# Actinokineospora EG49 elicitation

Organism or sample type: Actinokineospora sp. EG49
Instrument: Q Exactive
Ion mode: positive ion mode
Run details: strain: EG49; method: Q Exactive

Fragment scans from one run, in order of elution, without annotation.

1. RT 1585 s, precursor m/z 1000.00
53.0026 19
55.0546 10
56.9652 25
57.0703 55
58.0655 66
59.0495 18
62.9293 26
69.0701 10
70.0653 26
71.0857 59
73.0649 10
77.9988 26
79.0179 10
83.0855 12
84.0808 44
84.9597 10
85.1012 45
86.0965 12
87.0041 40
87.0441 10
88.0042 13
88.0757 19
89.0598 100
97.1012 15
98.9842 46
111.1168 14
113.9637 46
117.0910 27
133.0858 37
149.0232 14
169.1950 9
177.1120 18
257.2474 32
301.2735 24
501.3760 10
545.4029 19

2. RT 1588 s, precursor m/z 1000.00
53.0026 9
56.9652 23
57.0703 47
58.0655 81
59.0495 17
60.0447 8
62.9293 24
64.9275 11
70.0128 10
70.0653 24
71.0857 50
73.0649 11
77.9989 19
83.0855 9
84.0809 39
84.9597 8
85.1013 38
86.0965 9
87.0041 28
88.0042 8
88.0758 22
89.0598 100
97.1012 13
98.9842 28
111.1169 8
113.9638 37
117.0910 22
133.0859 34
149.0233 10
169.1951 8
177.1121 20
257.2474 28
301.2737 20
501.3770 14
545.4034 12
730.5692 8

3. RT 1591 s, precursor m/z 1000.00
53.0026 17
55.0546 9
56.9651 22
57.0702 46
58.0655 62
59.0494 15
62.9293 23
64.9274 11
69.0700 8
70.0653 25
71.0857 42
72.0445 7
73.0649 10
77.9988 21
83.0855 10
84.0808 41
85.1012 34
86.0964 11
87.0040 36
88.0042 9
88.0757 18
89.0597 100
97.1011 9
98.9842 43
103.0753 9
111.1168 10
113.9637 44
117.0909 15
133.0858 29
149.0232 12
169.1949 8
177.1119 16
257.2472 25
301.2734 16
501.3759 23
730.5674 10

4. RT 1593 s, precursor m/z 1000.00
53.0026 16
55.0546 7
56.9652 19
57.0702 49
58.0655 65
59.0495 15
62.9293 22
69.0700 8
70.0653 25
71.0857 45
73.0649 11
77.9988 21
79.0179 7
83.0855 10
84.0808 37
84.9597 8
85.1012 31
86.0964 11
87.0041 36
87.0440 8
88.0042 8
88.0757 17
89.0597 100
97.1012 10
98.9842 38
103.0753 7
113.9637 44
117.0909 18
133.0858 28
149.0232 13
177.1120 16
257.2472 27
301.2733 17
501.3761 28
502.3799 9
730.5679 9

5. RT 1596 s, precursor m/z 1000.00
53.0026 14
56.9651 18
57.0702 44
58.0655 59
59.0495 13
62.9293 23
69.0700 7
70.0653 24
71.0857 44
72.0445 7
73.0649 10
77.9988 21
83.0855 7
84.0808 33
84.9597 7
85.1012 31
86.0964 9
87.0041 33
87.0441 7
88.0043 8
88.0757 16
89.0598 100
97.1012 9
98.9842 35
103.0754 7
111.1168 7
113.9637 38
117.0910 17
133.0858 24
149.0233 12
177.1120 18
257.2473 30
301.2737 14
501.3763 34
502.3795 8
730.5686 7

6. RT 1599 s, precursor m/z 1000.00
53.0026 16
56.9652 21
57.0703 46
58.0655 66
59.0495 16
60.0447 8
62.9294 24
64.9275 8
69.0701 10
70.0653 25
71.0293 8
71.0857 44
72.0445 8
73.0649 10
77.9988 19
83.0856 10
84.0809 42
85.1012 32
86.0965 11
87.0041 32
87.0441 8
88.0043 8
88.0758 18
89.0598 100
97.1012 10
98.9842 40
103.0754 8
113.9637 41
117.0910 14
133.0858 23
149.0233 10
177.1121 16
257.2474 26
301.2737 12
501.3766 28
502.3799 8

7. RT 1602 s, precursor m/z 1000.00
53.0026 16
55.0546 10
56.9652 21
57.0703 44
58.0655 68
59.0495 16
62.9294 23
64.9275 11
69.0701 9
70.0653 26
71.0857 44
72.0445 9
73.0649 10
77.9988 22
83.0856 10
84.0809 40
84.9597 9
85.1013 34
86.0965 14
87.0041 40
88.0043 10
88.0757 19
89.0598 100
97.1012 9
98.9843 43
103.0754 10
111.1168 8
113.9637 40
117.0910 17
133.0859 26
149.0234 14
177.1121 18
257.2474 28
301.2737 15
457.3502 8
501.3765 28

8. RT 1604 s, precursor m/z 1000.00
53.0026 21
55.0546 11
56.9652 25
57.0703 53
58.0655 76
59.0495 17
62.9293 27
64.9275 12
69.0700 13
70.0653 26
71.0857 46
72.0445 10
73.0649 10
77.9988 20
83.0855 11
84.0808 43
84.9597 11
85.1012 35
86.0964 14
87.0041 43
87.0441 9
88.0042 10
88.0757 21
89.0598 100
97.1012 12
98.9842 46
103.0753 10
113.9637 42
117.0910 16
133.0858 25
149.0233 16
177.1120 16
257.2473 31
301.2735 16
457.3499 18
501.3765 26

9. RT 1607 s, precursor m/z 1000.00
53.0026 25
55.0546 13
56.9652 27
57.0703 60
58.0655 98
59.0495 21
60.0447 11
62.9294 40
64.9275 14
69.0701 14
70.0653 36
71.0857 57
72.0445 14
77.9988 31
79.0179 11
83.0856 16
84.0809 58
85.1012 38
86.0964 12
87.0041 47
88.0043 10
88.0757 31
89.0598 100
97.1012 14
98.9842 58
103.0754 12
113.9637 48
117.0910 19
133.0858 30
149.0233 18
177.1120 15
256.2634 19
257.2473 25
301.2736 19
457.3501 34
501.3767 13

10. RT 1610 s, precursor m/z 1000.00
53.0026 21
55.0546 10
56.9651 26
57.0702 62
58.0655 100
59.0495 19
60.0447 9
62.9293 36
64.9275 15
69.0700 12
70.0653 32
71.0857 55
72.0445 11
77.9988 24
79.0178 11
83.0855 13
84.0808 61
85.1012 44
86.0964 14
87.0040 44
88.0042 11
88.0757 32
89.0597 94
97.1011 13
98.9842 50
103.0753 9
113.9636 51
117.0909 19
133.0858 30
149.0232 16
177.1119 14
256.2632 38
257.2472 25
301.2735 19
457.3498 52
458.3531 13

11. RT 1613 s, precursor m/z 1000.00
53.0026 24
55.0546 12
56.9651 27
57.0702 72
58.0655 100
59.0494 17
62.9293 35
64.9274 12
69.0700 14
70.0653 37
71.0857 65
72.0445 11
77.9988 24
79.0179 9
83.0855 12
84.0808 51
85.1012 52
86.0964 15
87.0041 43
87.0440 10
88.0757 35
89.0597 88
97.1012 12
98.9842 49
103.0753 10
113.9637 41
117.0909 22
133.0858 30
149.0232 14
177.1120 14
256.2634 83
257.2472 24
257.2666 9
301.2736 15
457.3499 61
458.3536 15

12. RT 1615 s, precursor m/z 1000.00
53.0026 21
55.0546 11
56.9651 24
57.0702 59
58.0655 86
59.0494 18
62.9293 30
64.9275 14
69.0700 12
70.0653 28
71.0857 50
77.9988 20
79.0179 9
83.0855 11
84.0808 50
85.1012 42
86.0964 13
87.0041 32
88.0042 9
88.0757 36
89.0597 71
97.1012 13
98.9842 47
103.0753 11
111.1167 9
113.9637 37
117.0909 14
133.0857 23
149.0233 14
177.1119 12
256.2633 100
257.2472 19
257.2665 16
301.2734 15
457.3498 60
458.3530 14

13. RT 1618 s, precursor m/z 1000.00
53.0026 25
55.0546 11
56.9652 25
57.0703 61
58.0655 98
59.0495 20
60.0447 9
62.9294 35
64.9275 12
69.0701 11
70.0654 31
71.0857 54
72.0445 10
77.9989 21
83.0856 13
84.0809 49
85.1013 36
86.0964 13
87.0041 35
88.0043 11
88.0758 38
89.0598 73
97.1013 11
98.9843 48
103.0754 11
113.9638 43
117.0910 17
133.0859 27
149.0233 16
177.1121 11
256.2635 100
257.2475 21
257.2666 12
301.2737 14
457.3502 53
458.3535 13

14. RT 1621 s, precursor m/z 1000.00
53.0026 21
55.0546 13
56.9652 21
57.0703 51
58.0655 100
59.0495 19
62.9294 33
64.9275 15
69.0701 14
70.0653 31
71.0857 47
72.0445 11
77.9988 19
83.0856 11
84.0809 46
85.1012 33
86.0964 14
87.0041 34
88.0043 9
88.0757 28
89.0598 68
97.1012 11
98.9842 44
103.0754 10
111.1169 9
113.9637 39
117.0910 14
133.0858 25
149.0233 14
177.1120 10
256.2634 66
257.2474 23
257.2668 10
301.2734 13
457.3503 40
458.3535 9

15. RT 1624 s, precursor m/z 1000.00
53.0026 20
55.0546 14
56.9652 21
57.0702 53
58.0655 100
59.0495 17
60.0447 9
62.9293 32
64.9275 13
69.0700 19
70.0653 29
71.0857 37
72.0445 8
77.9988 22
81.0699 10
83.0855 21
84.0808 50
85.1012 25
86.0964 10
87.0041 35
88.0042 10
88.0757 32
89.0597 67
95.0854 9
97.1012 14
98.9842 45
103.0753 11
113.9637 40
117.0909 12
133.0857 18
149.0233 13
177.1120 11
256.2633 27
257.2473 22
301.2735 15
457.3500 18

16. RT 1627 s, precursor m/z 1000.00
53.0026 20
55.0546 22
56.9652 24
57.0703 57
58.0655 100
59.0495 15
62.9293 32
64.9275 9
69.0701 34
70.0653 30
71.0857 43
72.0445 10
77.9988 18
81.0699 14
83.0856 33
84.0808 46
85.1012 32
86.0964 15
87.0041 33
88.0042 10
88.0757 28
89.0598 74
95.0855 14
97.1012 30
98.9842 44
103.0753 9
111.1168 13
113.9637 33
117.0910 12
133.0858 19
149.0233 15
177.1121 11
256.2634 11
257.2474 21
301.2737 13
413.3238 13

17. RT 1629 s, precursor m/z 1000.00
53.0026 23
55.0546 32
56.9651 17
57.0702 85
58.0655 100
59.0494 20
62.9293 34
69.0700 75
70.0652 30
71.0857 63
77.9987 22
81.0699 27
83.0855 72
84.0808 49
85.1012 40
86.0964 14
87.0040 40
88.0756 23
89.0597 88
95.0855 27
97.1012 55
98.9841 52
100.0756 19
107.0855 13
109.1011 13
111.1167 19
113.9636 40
114.0912 18
117.0909 14
133.0857 23
135.1166 14
149.0232 15
177.1119 15
257.2473 22
301.2734 15
413.3237 29

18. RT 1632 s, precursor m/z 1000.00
53.0025 19
55.0546 44
57.0702 99
58.0654 73
62.9293 22
67.0543 12
69.0700 98
70.0652 17
71.0856 61
77.9987 13
81.0698 33
83.0855 100
84.0807 35
85.1011 36
86.0599 14
87.0040 20
88.0756 17
89.0596 67
93.0698 12
95.0854 36
97.0647 15
97.1011 76
98.9840 26
100.0755 22
107.0854 15
109.1011 18
111.0803 15
111.1167 31
113.9636 23
114.0912 21
121.1010 19
133.0856 14
135.1166 16
149.1323 10
257.2471 10
413.3235 28

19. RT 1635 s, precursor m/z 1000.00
53.0026 16
55.0546 38
57.0702 84
58.0655 56
59.0494 8
62.9293 16
67.0544 13
69.0701 100
70.0652 15
71.0856 55
81.0699 31
83.0856 96
84.0807 21
85.1011 27
86.0600 11
87.0040 17
88.0756 10
89.0597 47
93.0698 14
95.0855 39
97.0648 16
97.1012 73
98.9841 20
100.0756 21
107.0854 13
109.1011 17
111.0803 11
111.1167 23
113.9636 14
114.0913 21
121.1010 23
125.0959 8
133.0856 10
135.1166 17
149.1323 10
413.3238 20

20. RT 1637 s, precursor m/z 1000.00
53.0026 14
55.0546 38
57.0702 81
58.0654 48
62.9293 13
67.0544 15
69.0701 100
70.0652 17
71.0857 54
81.0699 33
83.0856 99
84.0808 24
85.1012 32
86.0600 13
86.0963 8
87.0040 15
88.0757 10
89.0597 50
93.0698 13
95.0855 36
97.0648 18
97.1012 80
98.9841 22
100.0756 27
107.0854 14
109.1011 19
111.0804 15
111.1167 24
113.9636 13
114.0913 20
121.1011 22
125.0960 10
133.0857 13
135.1166 24
149.1324 12
413.3236 19

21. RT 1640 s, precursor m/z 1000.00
53.0026 14
55.0546 35
57.0702 88
58.0655 94
59.0494 13
62.9293 24
69.0701 98
70.0652 22
71.0857 64
81.0699 31
83.0855 100
84.0808 44
85.1012 38
86.0600 12
87.0040 24
88.0757 22
89.0597 67
95.0855 34
97.0647 14
97.1012 72
98.9841 24
100.0756 19
107.0855 14
109.1011 19
111.0804 11
111.1167 23
113.9637 20
114.0913 19
121.1010 16
133.0857 21
135.1166 18
149.1323 13
177.1119 17
257.2473 12
301.2735 12
413.3236 18

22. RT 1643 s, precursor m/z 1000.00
53.0026 21
55.0546 39
56.9651 19
57.0702 81
58.0655 100
59.0495 18
62.9293 35
64.9275 13
69.0701 75
70.0653 31
71.0857 56
77.9988 17
81.0699 28
83.0856 80
84.0808 46
85.1012 37
86.0964 15
87.0041 35
88.0757 19
89.0597 74
95.0855 30
97.1012 58
98.9842 48
100.0756 16
109.1012 15
111.1168 23
113.9637 32
114.0913 15
117.0909 15
121.1011 15
133.0858 31
135.1166 15
149.0233 15
177.1120 16
257.2472 13
301.2734 14

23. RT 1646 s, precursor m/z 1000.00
53.0026 21
55.0546 26
56.9651 18
57.0702 58
58.0655 100
59.0494 20
62.9293 33
64.9275 13
67.0544 10
69.0701 44
70.0653 31
71.0857 45
72.0445 13
77.9988 18
81.0699 19
83.0855 43
84.0808 47
85.1012 31
86.0964 14
87.0040 30
88.0757 21
89.0597 74
95.0855 17
97.1012 33
98.9842 51
103.0753 11
109.1011 10
111.1167 14
113.9637 31
114.0912 9
117.0909 15
133.0858 32
149.0232 14
177.1119 19
257.2472 14
301.2733 12

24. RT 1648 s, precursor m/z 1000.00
53.0026 8
55.0546 9
56.9652 14
57.0703 33
58.0655 100
59.0495 15
60.0447 10
62.9293 27
64.9275 12
69.0701 11
70.0653 18
71.0857 24
72.0445 6
73.0649 5
77.9988 10
81.0699 6
83.0856 15
84.0809 37
84.9597 5
85.1012 17
86.0965 6
87.0041 14
87.0441 6
88.0757 25
89.0598 67
97.1012 10
98.9842 20
103.0753 9
111.1168 6
113.9637 17
117.0910 13
133.0859 30
149.0233 7
177.1121 17
257.2473 12
301.2737 9

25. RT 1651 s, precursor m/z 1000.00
53.0026 21
55.0546 15
56.9651 16
57.0702 46
58.0655 100
59.0495 17
60.0447 10
62.9293 36
64.9275 15
69.0701 14
70.0653 30
71.0857 34
72.0445 11
73.0648 7
77.9988 18
79.0179 8
81.0699 9
83.0855 17
84.0808 49
85.1012 24
86.0964 14
87.0041 25
88.0042 9
88.0757 26
89.0597 83
95.0855 7
97.1012 11
98.9842 42
103.0753 9
111.1168 8
113.9637 31
117.0909 12
133.0858 40
149.0233 14
177.1120 19
257.2472 13

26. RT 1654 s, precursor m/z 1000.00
53.0026 21
55.0546 9
56.9651 16
57.0702 46
58.0655 100
59.0494 16
60.0447 6
62.9293 33
64.9274 11
69.0700 12
70.0653 29
71.0857 34
72.0445 10
77.9988 13
79.0179 9
81.0698 8
83.0855 15
84.0808 40
85.1012 23
86.0964 9
87.0041 26
87.0440 6
88.0042 8
88.0757 25
89.0597 87
91.0542 7
97.1011 10
98.9842 48
103.0753 10
113.9636 26
117.0909 12
133.0858 39
149.0232 10
177.1120 18
257.2474 11
369.2975 9

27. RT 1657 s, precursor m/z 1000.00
53.0026 9
55.0546 8
56.9652 13
57.0703 40
58.0655 100
59.0495 13
60.0447 10
62.9293 28
64.9275 11
69.0700 8
70.0653 20
71.0857 32
72.0445 6
73.0649 6
77.9988 9
83.0855 9
84.0808 35
85.1012 21
86.0964 6
87.0041 14
87.0440 6
88.0757 25
89.0598 74
97.1012 6
98.9842 20
103.0753 10
111.1168 5
113.9636 16
117.0909 12
133.0858 36
149.0231 7
177.1120 16
257.2472 13
301.2734 7
369.2974 13
559.4186 6

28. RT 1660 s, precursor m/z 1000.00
53.0026 19
55.0546 11
56.9651 14
57.0702 58
58.0655 100
59.0494 16
60.0447 8
62.9293 30
64.9274 12
69.0700 10
70.0653 27
71.0857 46
72.0445 9
73.0649 7
77.9988 12
81.0699 9
83.0855 14
84.0808 42
85.1012 34
86.0964 13
87.0041 30
87.0440 7
88.0042 8
88.0757 23
89.0597 92
97.1012 10
98.9842 47
103.0753 11
113.9637 25
117.0909 10
133.0858 45
149.0232 15
177.1120 24
257.2473 12
369.2975 20
559.4184 9

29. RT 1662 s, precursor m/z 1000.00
53.0026 18
55.0546 14
56.9651 12
57.0702 57
58.0655 87
59.0495 16
62.9293 31
64.9275 12
69.0700 12
70.0653 25
71.0857 44
72.0445 9
73.0648 7
77.9988 10
83.0855 13
84.0808 35
85.1012 27
86.0964 11
87.0041 23
87.0440 8
88.0042 7
88.0757 19
89.0598 100
91.0542 8
97.1012 10
98.9842 37
103.0753 12
113.9637 22
117.0909 10
133.0858 44
145.1222 7
149.0232 12
177.1120 22
257.2474 12
369.2976 16
559.4185 7

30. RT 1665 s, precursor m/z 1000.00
53.0026 10
55.0546 11
56.9651 11
57.0703 43
58.0655 100
59.0495 14
60.0447 11
62.9293 29
64.9275 13
69.0700 12
70.0653 19
71.0857 37
72.0445 6
73.0649 8
77.9988 8
83.0855 15
84.0808 33
85.1012 27
86.0964 6
87.0040 11
87.0441 8
88.0757 26
89.0597 91
97.1012 10
98.9842 21
103.0753 9
111.1167 6
113.9636 15
117.0910 11
121.9661 6
133.0858 49
177.1120 24
257.2472 12
301.2735 6
369.2973 9
559.4183 7

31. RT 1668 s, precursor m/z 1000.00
53.0026 19
55.0546 14
56.9651 11
57.0702 47
58.0655 100
59.0494 16
60.0447 8
62.9293 31
64.9275 13
69.0700 19
70.0653 26
71.0857 39
72.0445 10
73.0649 9
77.9987 15
81.0699 10
83.0855 21
84.0808 39
85.1012 25
86.0964 11
87.0040 25
87.0440 9
88.0042 8
88.0757 23
89.0597 97
95.0854 7
97.1012 13
98.9842 42
103.0753 11
111.1168 8
113.9636 22
117.0909 11
133.0858 51
149.0231 11
177.1120 23
257.2473 9

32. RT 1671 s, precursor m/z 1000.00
53.0026 22
55.0546 16
56.9651 14
57.0702 49
58.0655 98
59.0494 15
60.0447 8
62.9293 35
64.9275 14
69.0700 18
70.0653 26
71.0857 37
72.0445 9
73.0649 10
77.9988 18
81.0698 10
83.0855 22
84.0808 42
85.1012 29
86.0964 10
87.0041 26
87.0440 9
88.0757 24
89.0597 100
91.0542 7
95.0855 9
97.1012 15
98.9842 41
103.0753 11
111.1167 8
113.9636 25
117.0909 10
133.0858 58
149.0231 14
177.1119 22
257.2472 10

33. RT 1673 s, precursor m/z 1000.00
53.0026 10
55.0546 10
56.9651 10
57.0702 34
58.0655 100
59.0494 11
60.0446 7
62.9293 29
64.9274 13
69.0700 10
70.0652 19
71.0857 32
72.0444 5
73.0648 6
77.9987 7
83.0855 14
84.0808 30
85.1012 22
86.0964 6
87.0040 10
87.0440 7
88.0757 22
89.0597 90
91.0541 5
97.1011 9
98.9841 19
103.0753 9
111.1167 6
113.9636 13
117.0909 10
133.0858 52
149.0231 6
177.1119 18
257.2472 7
515.3915 7
545.4022 6

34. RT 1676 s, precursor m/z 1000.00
53.0026 18
55.0546 12
56.9651 8
57.0702 44
58.0655 86
59.0494 12
62.9293 31
64.9274 12
69.0700 14
70.0653 26
71.0856 32
72.0444 9
73.0649 9
77.9988 11
81.0699 8
83.0855 19
84.0808 35
85.1012 24
86.0964 11
87.0040 19
87.0440 8
88.0042 7
88.0757 22
89.0597 100
95.0854 7
97.1011 10
98.9841 36
101.0961 8
103.0753 9
113.9636 22
117.0909 10
133.0858 60
149.0231 11
177.1119 23
515.3917 7
545.4022 7

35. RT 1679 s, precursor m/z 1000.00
53.0026 15
55.0546 11
56.9652 9
57.0703 41
58.0655 87
59.0495 11
60.0447 7
62.9293 28
64.9275 11
69.0701 11
70.0653 22
71.0857 33
72.0445 7
73.0649 7
77.9988 8
81.0699 6
83.0855 13
84.0808 32
85.1012 24
86.0964 9
87.0041 21
87.0441 6
88.0043 6
88.0757 19
89.0598 100
97.1012 9
98.9842 31
103.0753 8
113.9637 20
117.0910 9
133.0859 55
149.0233 10
177.1121 21
501.3761 7
515.3919 9
545.4030 6

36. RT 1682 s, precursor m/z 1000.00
53.0026 15
55.0546 12
56.9651 9
57.0703 39
58.0655 88
59.0495 10
60.0447 6
62.9293 28
64.9275 11
69.0701 10
70.0653 21
71.0857 33
72.0445 9
73.0649 7
77.9988 7
81.0699 6
83.0855 14
84.0808 28
85.1012 24
86.0964 9
87.0041 16
88.0757 18
89.0597 100
91.0542 6
97.1012 9
98.9842 29
103.0753 7
113.9637 16
117.0910 9
133.0859 52
145.1221 6
149.0231 8
177.1120 18
270.2789 7
501.3764 12
515.3917 10

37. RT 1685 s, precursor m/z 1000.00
53.0026 15
55.0546 11
56.9651 7
57.0702 40
58.0655 87
59.0494 10
60.0447 7
62.9293 30
64.9274 12
69.0700 8
70.0653 22
71.0857 31
72.0444 7
73.0648 7
77.9988 10
81.0698 5
83.0855 12
84.0808 31
85.1012 22
86.0964 8
87.0040 14
88.0757 21
89.0597 100
91.0541 6
97.1011 8
98.9841 28
103.0753 7
113.9636 17
117.0908 7
133.0858 46
149.0231 9
177.1120 14
270.2789 12
457.3496 10
501.3760 13
515.3917 9

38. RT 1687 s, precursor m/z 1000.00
53.0026 16
55.0546 12
56.9652 7
57.0703 40
58.0655 80
59.0494 11
60.0447 6
62.9293 27
64.9275 12
69.0701 8
70.0653 21
71.0857 34
72.0445 7
73.0649 5
77.9988 9
81.0699 6
83.0855 10
84.0808 28
85.1012 22
86.0964 8
87.0041 17
87.0440 6
88.0757 21
89.0597 100
97.1012 7
98.9842 30
103.0753 8
113.9637 18
117.0909 7
133.0859 46
149.0232 9
177.1120 14
270.2789 8
457.3498 18
501.3760 11
515.3920 9

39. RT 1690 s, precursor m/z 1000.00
53.0026 13
55.0546 10
56.9651 5
57.0703 36
58.0655 84
59.0495 7
62.9293 26
64.9275 9
69.0701 6
70.0653 19
71.0857 31
72.0445 7
73.0649 6
77.9988 7
83.0855 9
84.0808 27
85.1012 21
86.0964 7
87.0041 15
88.0757 16
89.0598 100
97.1011 5
98.9842 23
101.0960 5
103.0753 5
113.9637 15
117.0910 7
133.0859 43
149.0232 8
177.1121 11
270.2789 7
413.3235 7
457.3503 17
501.3761 6
515.3922 5
920.6890 5

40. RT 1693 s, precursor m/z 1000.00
53.0026 13
55.0546 11
56.9651 6
57.0702 38
58.0655 90
59.0494 10
60.0447 7
62.9293 28
64.9274 11
69.0700 6
70.0652 23
71.0857 29
72.0445 6
73.0648 6
77.9988 9
83.0855 10
84.0808 33
85.1012 22
86.0964 8
87.0040 17
87.0440 5
88.0042 5
88.0757 21
89.0597 100
97.1011 5
98.9841 27
101.0960 6
103.0753 7
113.9636 16
117.0908 6
133.0858 41
149.0232 8
177.1119 11
413.3235 18
457.3495 19
920.6882 6
